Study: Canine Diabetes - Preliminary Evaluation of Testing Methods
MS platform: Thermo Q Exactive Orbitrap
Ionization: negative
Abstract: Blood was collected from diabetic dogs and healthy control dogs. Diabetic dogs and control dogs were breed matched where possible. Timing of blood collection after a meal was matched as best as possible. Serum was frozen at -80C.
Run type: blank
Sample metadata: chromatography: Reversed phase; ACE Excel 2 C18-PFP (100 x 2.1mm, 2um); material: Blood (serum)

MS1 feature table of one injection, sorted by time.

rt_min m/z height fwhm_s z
0.07 128.960 2.2e5 1 -
0.07 194.924 2.1e5 1 -
0.07 326.903 2.0e5 1 -
0.07 143.924 2.0e5 1 -
0.07 132.057 1.8e5 1 -
0.07 248.960 1.8e5 1 -
0.07 159.068 1.7e5 1 -
0.07 148.919 1.7e5 1 -
0.07 203.937 1.5e5 2 -
0.07 167.871 1.5e5 1 -
0.07 248.887 1.4e5 1 -
0.07 109.986 1.4e5 1 -
0.07 123.056 1.3e5 1 -
0.07 171.068 1.1e5 1 -
0.07 260.916 1.1e5 1 -
0.07 178.904 9.5e4 1 -
0.07 316.874 9.0e4 1 -
0.07 169.868 8.9e4 1 -
0.07 170.943 8.7e4 1 -
0.07 230.882 8.2e4 1 -
0.07 145.919 7.5e4 1 -
0.07 394.891 7.3e4 1 -
0.07 92.920 6.7e4 1 -
0.07 197.903 6.7e4 1 -
0.07 137.024 6.2e4 1 -
0.07 238.932 6.2e4 1 -
0.07 250.885 6.1e4 1 -
0.07 298.835 5.2e4 1 -
0.07 184.063 4.2e4 1 -
0.07 157.931 3.6e4 1 -
0.07 125.036 2.7e5 1 -
0.07 92.025 2.5e5 2 -
0.07 140.047 2.3e5 1 -
0.07 107.025 2.2e5 1 -
0.07 144.943 2.1e5 1 -
0.07 320.886 2.0e5 1 -
0.07 177.900 2.0e5 1 -
0.07 198.936 1.8e5 32 -
0.07 111.020 1.8e5 1 -
0.07 152.047 1.8e5 1 -
0.07 336.859 1.6e5 1 -
0.07 140.986 1.6e5 2 -
0.07 123.020 1.6e5 3 -
0.07 121.041 1.5e5 1 -
0.07 164.047 1.5e5 1 -
0.07 121.030 1.4e5 1 -
0.07 175.062 1.4e5 1 -
0.07 127.051 1.4e5 1 -
0.07 145.942 1.3e5 2 -
0.07 140.939 1.2e5 1 -
0.07 166.062 1.2e5 1 -
0.07 95.025 1.2e5 1 -
0.07 164.957 1.1e5 1 -
0.07 133.910 1.1e5 2 -
0.07 186.932 1.1e5 1 -
0.07 185.933 1.1e5 1 -
0.07 207.931 1.1e5 1 -
0.07 179.058 9.3e4 1 -
0.07 155.046 8.8e4 1 -
0.07 99.949 8.6e4 1 -
0.07 154.062 8.3e4 1 -
0.07 196.894 7.6e4 1 -
0.07 305.864 7.1e4 1 -
0.07 230.956 7.0e4 1 -
0.07 141.944 6.7e4 1 -
0.07 82.029 6.4e4 1 -
0.07 237.911 6.0e4 1 -
0.07 91.030 6.0e4 2 -
0.07 180.042 5.9e4 1 -
0.07 388.874 5.7e4 1 -
0.07 179.896 5.5e4 1 -
0.07 179.936 4.4e4 1 -
0.07 145.931 4.3e4 1 -
0.07 362.875 4.2e4 1 -
0.07 142.942 3.5e4 1 -
0.07 171.957 3.4e4 1 -
0.08 141.031 2.2e5 1 -
0.08 184.929 2.1e5 2 -
0.08 114.020 1.9e5 15 -
0.08 99.020 1.5e5 6 -
0.08 98.024 1.3e5 1 -
0.08 157.025 1.0e5 2 -
0.08 96.009 9.0e4 14 -
0.08 155.991 8.3e4 3 -
0.08 102.020 7.5e4 21 -
0.08 86.024 6.8e4 2 -
0.08 139.015 6.8e4 1 -
0.08 97.040 6.8e4 3 -
0.08 171.041 6.4e4 1 -
0.08 126.020 5.3e4 4 -
0.08 112.004 1.2e5 10 -
0.08 227.900 8.3e4 3 -
0.08 231.919 7.0e4 1 -
0.08 256.900 5.7e4 2 -
0.08 318.872 4.2e4 3 -
0.08 72.009 4.2e4 3 -
0.09 322.898 2.6e5 30 -
0.09 178.884 2.6e5 4 -
0.09 185.913 2.4e5 2 1
0.09 160.918 1.1e5 4 -
0.09 88.965 1.1e5 1 -
0.09 229.916 9.9e4 2 -
0.09 344.880 8.1e4 30 -
0.09 171.910 6.9e4 3 -
0.09 231.895 5.2e4 3 -
0.09 254.884 5.1e4 4 -
0.09 234.902 3.5e4 1 -
0.09 324.900 3.3e4 2 -
0.09 115.999 6.8e4 16 -
0.09 216.939 3.8e4 4 -
0.10 197.808 1.8e5 5 -
0.10 199.805 9.0e4 5 -
0.11 148.944 5.2e4 30 -
0.11 195.811 1.6e5 5 -
0.11 257.819 6.5e4 25 -
0.11 149.009 4.2e4 9 -
0.11 100.988 5.5e4 2 -
0.11 156.895 3.7e4 10 -
0.11 201.015 3.1e4 12 -
0.12 92.007 1.4e5 5 -
0.12 128.035 5.6e4 24 -
0.12 115.991 5.1e4 9 -
0.12 124.004 4.7e4 11 -
0.12 154.898 4.5e4 7 -
0.12 127.999 3.7e4 24 -
0.12 255.822 7.0e4 16 -
0.14 186.002 3.7e4 11 -
0.14 182.988 3.7e4 9 -
0.15 97.004 6.2e4 12 -
0.15 103.015 1.9e5 32 -
0.15 138.031 1.1e5 11 -
0.15 137.981 3.2e4 8 -
0.16 153.947 4.9e4 14 -
0.16 189.999 4.4e4 18 -
0.17 92.007 1.7e5 4 -
0.17 100.988 7.5e4 4 -
0.17 211.981 3.6e4 9 -
0.17 231.955 4.3e4 16 -
0.17 101.007 4.8e4 24 -
0.17 132.970 3.1e4 10 -
0.18 75.008 1.2e5 28 -
0.19 101.975 3.7e4 22 -
0.20 115.015 5.9e4 34 -
0.20 89.075 6.8e4 3 -
0.20 155.944 3.3e4 14 -
0.21 92.007 1.6e5 2 -
0.21 86.007 3.3e4 31 -
0.22 88.901 3.8e4 2 -
0.22 93.007 7.1e4 9 -
0.23 115.040 3.6e4 24 -
0.25 92.025 2.9e5 2 -
0.25 89.010 1.5e5 14 -
0.25 176.936 5.1e4 32 -
0.27 92.007 1.7e5 3 -
0.27 424.920 3.9e4 27 -
0.27 88.899 5.2e4 4 -
0.28 88.965 1.7e5 9 -
0.28 101.024 5.8e4 32 -
0.29 93.008 8.2e4 25 -
0.29 92.007 1.7e5 1 -
0.30 92.974 6.7e4 31 -
0.31 99.008 4.2e4 22 -
0.35 92.007 1.7e5 2 -
0.35 100.988 9.2e4 15 -
0.36 127.015 7.9e4 35 -
0.37 196.920 7.0e4 32 -
0.38 92.025 1.3e5 1 -
0.39 246.945 3.3e4 20 -
0.40 92.025 1.3e5 3 -
0.40 89.075 4.8e4 4 -
0.40 88.899 3.7e4 2 -
0.42 92.007 1.8e5 3 -
0.43 133.014 1.5e5 29 -
0.46 178.983 1.9e5 26 -
0.46 134.994 1.3e5 31 -
0.47 89.024 1.8e5 31 -
0.47 92.007 1.8e5 1 -
0.47 92.025 1.1e5 5 -
0.47 100.988 8.9e4 3 -
0.47 208.947 4.0e4 29 -
0.50 92.007 1.7e5 2 -
0.50 186.965 1.3e5 32 -
0.50 100.988 7.4e4 1 -
0.53 148.955 8.4e4 32 -
0.53 89.010 1.8e5 14 -
0.53 221.941 6.4e4 32 -
0.54 232.974 1.1e5 29 -
0.55 92.025 9.2e4 6 -
0.55 278.980 4.1e4 5 -
0.55 222.936 8.7e4 32 -
0.56 204.979 9.3e4 24 -
0.56 132.995 7.2e4 12 -
0.56 125.873 4.6e4 3 -
0.56 298.917 2.6e5 8 1
0.57 207.837 1.1e5 3 -
0.57 164.963 4.8e4 4 -
0.57 201.802 4.5e4 2 -
0.57 127.870 3.5e4 2 -
0.57 205.840 1.2e5 4 -
0.57 209.834 3.7e4 3 -
